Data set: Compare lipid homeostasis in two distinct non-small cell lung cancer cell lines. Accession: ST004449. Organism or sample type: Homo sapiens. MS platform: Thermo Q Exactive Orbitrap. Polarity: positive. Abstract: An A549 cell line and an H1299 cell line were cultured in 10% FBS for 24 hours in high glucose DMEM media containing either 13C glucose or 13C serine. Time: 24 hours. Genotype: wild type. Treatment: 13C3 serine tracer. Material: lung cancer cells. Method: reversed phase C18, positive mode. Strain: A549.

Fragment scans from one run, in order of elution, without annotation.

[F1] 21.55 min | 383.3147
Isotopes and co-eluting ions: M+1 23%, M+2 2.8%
| m/z | rel. int. |
|---|---|
| 57.0700 | 100 |
| 71.0854 | 99 |
| 95.0855 | 97 |
| 383.3200 | 86 |
| 81.0697 | 83 |
| 155.1427 | 68 |
| 85.1011 | 64 |
| 67.0542 | 30 |
| 216.1019 | 16 |
| 286.1290 | 16 |
| 59.0776 | 14 |

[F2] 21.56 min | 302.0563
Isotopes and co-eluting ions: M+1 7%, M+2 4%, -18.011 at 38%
| m/z | rel. int. |
|---|---|
| 121.1378 | 100 |
| 67.9888 | 97 |
| 248.9684 | 95 |
| 288.0287 | 91 |

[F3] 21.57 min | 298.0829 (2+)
| m/z | rel. int. |
|---|---|
| 300.0616 | 100 |
| 284.0302 | 19 |
| 282.0509 | 9 |
| 267.9989 | 3 |
| 91.0572 | 2 |

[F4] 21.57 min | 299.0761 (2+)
| m/z | rel. int. |
|---|---|
| 301.0588 | 100 |
| 285.0279 | 17 |
| 283.0478 | 10 |
| 268.9965 | 3 |
| 73.0468 | 2 |
| 91.0572 | 2 |

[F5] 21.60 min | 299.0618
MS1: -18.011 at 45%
| m/z | rel. int. |
|---|---|
| 285.0278 | 100 |
| 283.0478 | 50 |
| 73.0467 | 19 |
| 268.9976 | 18 |
| 267.0138 | 14 |
| 234.7923 | 11 |
| 130.9448 | 10 |
| 160.0592 | 9 |
| 101.9660 | 8 |

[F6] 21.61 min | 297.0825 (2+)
| m/z | rel. int. |
|---|---|
| 299.0609 | 100 |
| 283.0298 | 19 |
| 281.0500 | 11 |
| 266.9982 | 3 |
| 73.0467 | 3 |
| 225.0422 | 3 |
| 265.0186 | 2 |
| 91.0572 | 2 |

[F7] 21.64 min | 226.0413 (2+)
| m/z | rel. int. |
|---|---|
| 228.0401 | 100 |
| 230.0188 | 10 |
| 226.0420 | 6 |
| 91.0540 | 2 |

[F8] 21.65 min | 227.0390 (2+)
| m/z | rel. int. |
|---|---|
| 229.0365 | 100 |
| 227.0396 | 15 |
| 231.0171 | 11 |
| 88.5966 | 3 |
| 106.5269 | 3 |
| 113.5426 | 3 |
| 50.0408 | 3 |
| 73.6676 | 3 |
| 111.7902 | 3 |
| 57.2888 | 3 |
| 63.5867 | 2 |

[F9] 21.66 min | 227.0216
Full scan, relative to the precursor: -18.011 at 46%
| m/z | rel. int. |
|---|---|
| 54.0710 | 100 |
| 69.0702 | 95 |

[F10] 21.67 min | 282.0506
| m/z | rel. int. |
|---|---|
| 282.0508 | 100 |
| 267.9990 | 53 |
| 266.0196 | 21 |
| 91.0571 | 20 |
| 73.0467 | 16 |
| 74.0462 | 5 |
| 266.9992 | 4 |
| 92.0564 | 3 |
| 226.0423 | 3 |
| 74.0500 | 3 |
| 252.0049 | 3 |
| 122.9962 | 2 |
| 83.0852 | 1 |

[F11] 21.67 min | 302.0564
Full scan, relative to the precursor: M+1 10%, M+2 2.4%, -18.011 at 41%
| m/z | rel. int. |
|---|---|
| 163.1335 | 100 |
| 146.9086 | 79 |
| 76.1092 | 77 |
| 60.9310 | 75 |

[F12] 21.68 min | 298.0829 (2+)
| m/z | rel. int. |
|---|---|
| 300.0616 | 100 |
| 284.0303 | 18 |
| 282.0508 | 9 |
| 267.9987 | 3 |
| 91.0573 | 2 |

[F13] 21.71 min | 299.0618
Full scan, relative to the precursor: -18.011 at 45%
| m/z | rel. int. |
|---|---|
| 285.0273 | 100 |
| 283.0492 | 48 |
| 268.9969 | 19 |
| 73.0469 | 12 |
| 153.9792 | 9 |
| 56.0361 | 6 |

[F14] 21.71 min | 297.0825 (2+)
| m/z | rel. int. |
|---|---|
| 299.0610 | 100 |
| 283.0299 | 19 |
| 281.0503 | 12 |
| 266.9984 | 4 |
| 73.0467 | 3 |
| 225.0426 | 3 |
| 91.0571 | 2 |
| 265.0188 | 2 |

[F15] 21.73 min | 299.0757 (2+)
| m/z | rel. int. |
|---|---|
| 301.0587 | 100 |
| 285.0278 | 17 |
| 283.0479 | 12 |
| 268.9969 | 3 |
| 267.0181 | 2 |
| 73.0466 | 2 |

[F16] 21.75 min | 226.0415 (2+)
| m/z | rel. int. |
|---|---|
| 228.0403 | 100 |
| 230.0200 | 11 |
| 226.0423 | 6 |
| 91.0541 | 2 |

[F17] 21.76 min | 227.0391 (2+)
| m/z | rel. int. |
|---|---|
| 229.0365 | 100 |
| 227.0394 | 14 |
| 231.0166 | 8 |
| 169.7865 | 4 |
| 122.2441 | 4 |
| 69.0698 | 4 |
| 237.7708 | 4 |
| 132.7580 | 4 |
| 93.2144 | 4 |
| 215.8762 | 4 |
| 95.6100 | 4 |
| 60.3778 | 3 |
| 83.0858 | 3 |
| 71.0853 | 3 |
| 67.3883 | 3 |
| 50.8003 | 3 |
| 68.2253 | 3 |
| 55.9606 | 3 |

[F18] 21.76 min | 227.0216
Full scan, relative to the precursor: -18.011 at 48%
| m/z | rel. int. |
|---|---|
| 69.0697 | 100 |
| 131.8518 | 81 |

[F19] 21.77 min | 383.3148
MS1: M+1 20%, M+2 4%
| m/z | rel. int. |
|---|---|
| 71.0854 | 100 |
| 57.0700 | 92 |
| 95.0853 | 92 |
| 85.1009 | 75 |
| 81.0698 | 71 |
| 155.1429 | 55 |
| 67.0544 | 22 |
| 150.9392 | 15 |
| 137.1325 | 15 |
| 223.7921 | 14 |
| 127.1115 | 14 |
| 69.0698 | 12 |
| 88.9577 | 12 |
| 106.9725 | 11 |

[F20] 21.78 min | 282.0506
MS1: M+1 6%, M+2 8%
| m/z | rel. int. |
|---|---|
| 282.0508 | 100 |
| 267.9988 | 47 |
| 91.0573 | 21 |
| 266.0193 | 21 |
| 73.0467 | 16 |
| 266.9986 | 6 |
| 74.0463 | 4 |
| 252.0049 | 3 |
| 226.0436 | 3 |
| 92.0567 | 3 |
| 74.0502 | 3 |
| 92.0616 | 2 |
| 155.8488 | 2 |
| 133.9181 | 2 |
| 114.0921 | 2 |
| 69.0699 | 2 |
| 53.9965 | 2 |
| 97.0167 | 2 |

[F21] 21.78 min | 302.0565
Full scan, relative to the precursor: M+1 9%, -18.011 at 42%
| m/z | rel. int. |
|---|---|
| 263.0706 | 100 |
| 297.9341 | 99 |
| 288.0201 | 94 |
| 54.6440 | 80 |
| 58.2242 | 78 |
| 77.5349 | 73 |

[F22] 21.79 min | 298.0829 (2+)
| m/z | rel. int. |
|---|---|
| 300.0616 | 100 |
| 284.0303 | 18 |
| 282.0508 | 9 |
| 267.9986 | 3 |
| 73.0467 | 2 |

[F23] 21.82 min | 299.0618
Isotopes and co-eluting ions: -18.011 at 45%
| m/z | rel. int. |
|---|---|
| 285.0275 | 100 |
| 283.0488 | 37 |
| 268.9964 | 15 |
| 267.0163 | 15 |
| 91.0572 | 8 |
| 73.0467 | 7 |

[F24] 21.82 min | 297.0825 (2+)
| m/z | rel. int. |
|---|---|
| 299.0610 | 100 |
| 283.0298 | 19 |
| 281.0503 | 11 |
| 266.9982 | 3 |
| 73.0467 | 3 |
| 225.0424 | 3 |
| 91.0573 | 2 |
| 265.0187 | 2 |

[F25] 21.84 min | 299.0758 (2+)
| m/z | rel. int. |
|---|---|
| 301.0588 | 100 |
| 285.0278 | 19 |
| 283.0480 | 9 |
| 268.9964 | 4 |
| 73.0466 | 3 |

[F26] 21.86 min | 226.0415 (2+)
| m/z | rel. int. |
|---|---|
| 228.0403 | 100 |
| 230.0200 | 8 |
| 226.0409 | 6 |
| 229.0185 | 2 |

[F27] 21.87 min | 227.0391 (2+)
| m/z | rel. int. |
|---|---|
| 229.0367 | 100 |
| 227.0375 | 15 |
| 231.0171 | 13 |
| 146.8678 | 4 |
| 116.4865 | 4 |
| 182.0004 | 4 |
| 243.3733 | 4 |
| 104.9493 | 3 |
| 121.0476 | 3 |
| 89.7945 | 3 |
| 66.4733 | 3 |
| 65.4496 | 2 |

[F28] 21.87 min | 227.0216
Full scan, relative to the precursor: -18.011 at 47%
| m/z | rel. int. |
|---|---|
| 121.1000 | 100 |
| 126.0917 | 86 |

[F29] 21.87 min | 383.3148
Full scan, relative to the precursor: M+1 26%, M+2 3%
| m/z | rel. int. |
|---|---|
| 57.0701 | 100 |
| 71.0855 | 93 |
| 95.0854 | 75 |
| 155.1423 | 65 |
| 85.1010 | 65 |
| 81.0697 | 59 |
| 67.0543 | 21 |
| 137.1323 | 17 |
| 109.1010 | 13 |
| 378.6699 | 12 |
| 169.1724 | 11 |
| 87.8861 | 10 |
| 83.0852 | 9 |

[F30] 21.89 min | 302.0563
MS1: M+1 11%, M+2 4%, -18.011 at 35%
| m/z | rel. int. |
|---|---|
| 203.7212 | 100 |
| 191.3111 | 99 |
| 101.1096 | 95 |
| 124.2745 | 90 |
| 89.1335 | 83 |
| 117.9684 | 80 |
| 75.6103 | 76 |
